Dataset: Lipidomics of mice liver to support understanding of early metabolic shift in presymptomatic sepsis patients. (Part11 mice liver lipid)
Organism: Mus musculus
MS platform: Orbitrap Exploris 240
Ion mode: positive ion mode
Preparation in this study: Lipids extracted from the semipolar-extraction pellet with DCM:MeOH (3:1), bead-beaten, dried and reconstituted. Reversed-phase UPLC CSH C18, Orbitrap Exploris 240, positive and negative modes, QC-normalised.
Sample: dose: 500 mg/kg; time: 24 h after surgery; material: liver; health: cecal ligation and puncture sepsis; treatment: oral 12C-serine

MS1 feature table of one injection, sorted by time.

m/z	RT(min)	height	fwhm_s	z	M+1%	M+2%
482.324	1.15	1.9e5	4	1	25	-
366.322	1.15	1.8e5	5	1	19	-
600.468	1.16	2.3e5	7	1	32	-
395.277	1.16	2.0e5	10	1	29	-
305.269	1.17	1.9e5	4	-	-	-
366.337	1.18	1.3e5	3	-	-	-
326.378	1.21	4.1e5	3	1	23	-
502.374	1.21	1.4e5	4	1	26	-
300.290	1.22	1.3e6	3	1	18	-
458.348	1.23	2.0e5	4	1	29	-
496.420	1.25	1.8e5	11	1	33	-
540.447	1.25	1.6e5	5	1	34	-
414.322	1.26	3.0e5	4	1	26	-
284.331	1.27	3.1e5	4	1	19	-
330.337	1.28	4.7e5	3	1	19	-
616.050	1.28	1.8e5	5	3	110	-
548.387	1.28	1.5e5	4	1	29	-
492.324	1.28	1.5e5	4	1	27	-
688.521	1.28	1.4e5	4	-	-	-
475.297	1.28	1.4e5	4	-	-	-
370.295	1.29	5.6e5	3	1	19	-
398.326	1.29	1.6e5	4	-	-	-
227.128	1.29	1.6e5	5	-	-	-
572.371	1.29	1.5e5	4	-	-	-
293.247	1.30	2.1e5	4	1	22	-
644.494	1.31	2.1e5	5	1	31	-
400.343	1.31	1.9e5	3	1	26	-
298.347	1.31	1.3e5	4	-	-	-
524.361	1.32	2.9e5	4	1	24	-
614.484	1.32	1.6e5	15	1	45	-
331.224	1.32	1.4e5	3	-	-	-
518.322	1.33	1.1e6	3	1	30	-
302.305	1.33	9.9e5	3	1	19	-
634.291	1.33	6.2e5	3	1	26	-
580.292	1.33	5.2e5	4	1	32	-
442.368	1.33	3.6e5	3	1	35	-
580.361	1.33	2.7e5	5	1	34	-
600.468	1.33	2.5e5	4	-	-	-
317.248	1.33	2.3e5	3	-	-	-
309.242	1.33	2.3e5	7	1	22	-
